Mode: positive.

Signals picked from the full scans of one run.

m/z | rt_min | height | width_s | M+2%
1052.417 | 0.79 | 3.1e2 | 2 | -
710.625 | 0.79 | 2.8e2 | 3 | -
124.924 | 0.79 | 2.3e2 | 4 | -
720.582 | 0.79 | 2.3e2 | 4 | -
1060.379 | 0.79 | 1.8e2 | 2 | -
972.453 | 0.79 | 1.8e2 | 3 | -
1056.410 | 0.79 | 1.8e2 | 2 | -
122.922 | 0.79 | 1.1e3 | 4 | -
638.595 | 0.79 | 3.5e2 | 3 | -
754.551 | 0.79 | 2.4e2 | 2 | -
1008.435 | 0.79 | 1.4e2 | 2 | -
251.025 | 0.81 | 1.5e3 | 2 | -
112.896 | 0.81 | 4.7e2 | 2 | -
418.943 | 0.81 | 3.2e2 | 2 | -
114.894 | 0.81 | 2.5e2 | 2 | -
222.985 | 0.82 | 1.3e3 | 2 | -
208.971 | 0.82 | 8.0e2 | 3 | -
213.072 | 0.82 | 7.6e2 | 2 | -
196.047 | 0.82 | 1.4e2 | 2 | -
185.032 | 0.83 | 6.6e2 | 2 | -
296.060 | 0.83 | 5.8e2 | 2 | -
176.122 | 0.83 | 3.8e2 | 2 | -
139.915 | 0.83 | 3.1e2 | 2 | -
147.074 | 0.84 | 3.8e2 | 3 | -
174.894 | 0.84 | 1.7e2 | 6 | -
258.105 | 0.85 | 2.8e2 | 3 | -
104.099 | 0.85 | 6.7e2 | 4 | -
455.102 | 0.89 | 4.1e2 | 3 | -
353.076 | 0.90 | 2.1e2 | 3 | -
516.993 | 0.91 | 3.6e2 | 2 | -
859.089 | 0.91 | 2.8e2 | 2 | -
482.016 | 0.91 | 2.3e2 | 4 | -
323.067 | 0.91 | 1.9e2 | 2 | -
458.171 | 0.92 | 1.5e3 | 2 | -
543.110 | 0.93 | 8.0e2 | 3 | -
382.072 | 0.93 | 6.7e2 | 4 | -
723.170 | 0.93 | 5.4e2 | 2 | -
383.071 | 0.93 | 5.4e2 | 3 | -
116.383 | 0.93 | 5.0e2 | 3 | -
117.071 | 0.93 | 3.4e2 | 3 | -
325.105 | 0.93 | 3.3e2 | 3 | -
783.187 | 0.93 | 2.6e2 | 3 | -
490.164 | 0.93 | 2.0e2 | 2 | -
279.041 | 0.93 | 1.9e2 | 3 | -
238.036 | 0.93 | 1.5e2 | 3 | -
343.115 | 0.93 | 1.4e2 | 2 | -
664.092 | 0.94 | 3.3e2 | 3 | -
261.032 | 0.94 | 1.9e2 | 2 | -
127.039 | 0.94 | 1.6e2 | 3 | -
808.043 | 0.95 | 1.5e2 | 4 | -
348.044 | 0.96 | 4.3e2 | 7 | -
263.011 | 0.96 | 5.2e2 | 9 | -
465.950 | 0.96 | 3.2e2 | 5 | -
118.085 | 1.30 | 2.4e2 | 3 | -
277.028 | 1.30 | 1.4e2 | 11 | -
130.083 | 1.31 | 3.9e2 | 3 | -
309.089 | 1.45 | 6.0e2 | 8 | -
308.071 | 1.46 | 2.0e3 | 7 | -
1004.176 | 1.46 | 1.9e2 | 5 | 32
310.084 | 1.47 | 3.8e2 | 9 | -
179.047 | 1.47 | 3.6e2 | 8 | -
482.093 | 1.51 | 1.5e2 | 7 | -
292.081 | 1.65 | 1.4e2 | 7 | -
130.039 | 1.66 | 1.7e2 | 9 | -
148.043 | 1.67 | 1.5e2 | 10 | -
332.125 | 1.83 | 6.3e2 | 3 | 3
307.071 | 1.88 | 4.3e2 | 4 | -
613.138 | 1.88 | 2.3e2 | 4 | -
165.053 | 1.88 | 1.9e2 | 4 | -
182.079 | 1.89 | 3.3e2 | 4 | -
121.063 | 2.00 | 2.7e2 | 4 | -
147.043 | 2.04 | 5.6e2 | 3 | -
164.073 | 2.04 | 1.6e2 | 3 | -
132.099 | 2.06 | 4.1e2 | 4 | -
180.086 | 2.17 | 2.0e2 | 3 | -
158.961 | 2.17 | 1.5e2 | 28 | -
315.994 | 2.21 | 1.8e2 | 6 | -
295.100 | 2.22 | 3.4e2 | 4 | -
1094.076 | 2.22 | 3.0e2 | 3 | 47
134.044 | 2.22 | 2.2e2 | 5 | -
132.329 | 2.22 | 2.2e2 | 3 | -
294.093 | 2.23 | 2.1e3 | 4 | -
667.125 | 2.23 | 2.1e3 | 4 | 21
132.040 | 2.23 | 1.7e3 | 4 | -
374.047 | 2.23 | 6.8e2 | 4 | 17
747.079 | 2.23 | 5.5e2 | 4 | 25
1040.155 | 2.23 | 4.2e2 | 3 | 40
133.052 | 2.23 | 2.6e2 | 5 | -
960.201 | 2.23 | 2.3e2 | 3 | 29
296.097 | 2.23 | 1.9e2 | 3 | -
1120.111 | 2.23 | 1.6e2 | 3 | -
1413.189 | 2.23 | 1.4e2 | 2 | 62
691.083 | 2.26 | 1.7e2 | 5 | 23
347.003 | 2.27 | 2.5e2 | 8 | -
427.965 | 2.27 | 2.1e2 | 7 | -
348.011 | 2.27 | 1.6e2 | 8 | -
538.107 | 2.30 | 1.7e3 | 3 | -
226.065 | 2.39 | 6.2e2 | 3 | -
209.041 | 2.40 | 1.7e2 | 3 | -
210.071 | 2.42 | 3.9e2 | 4 | -
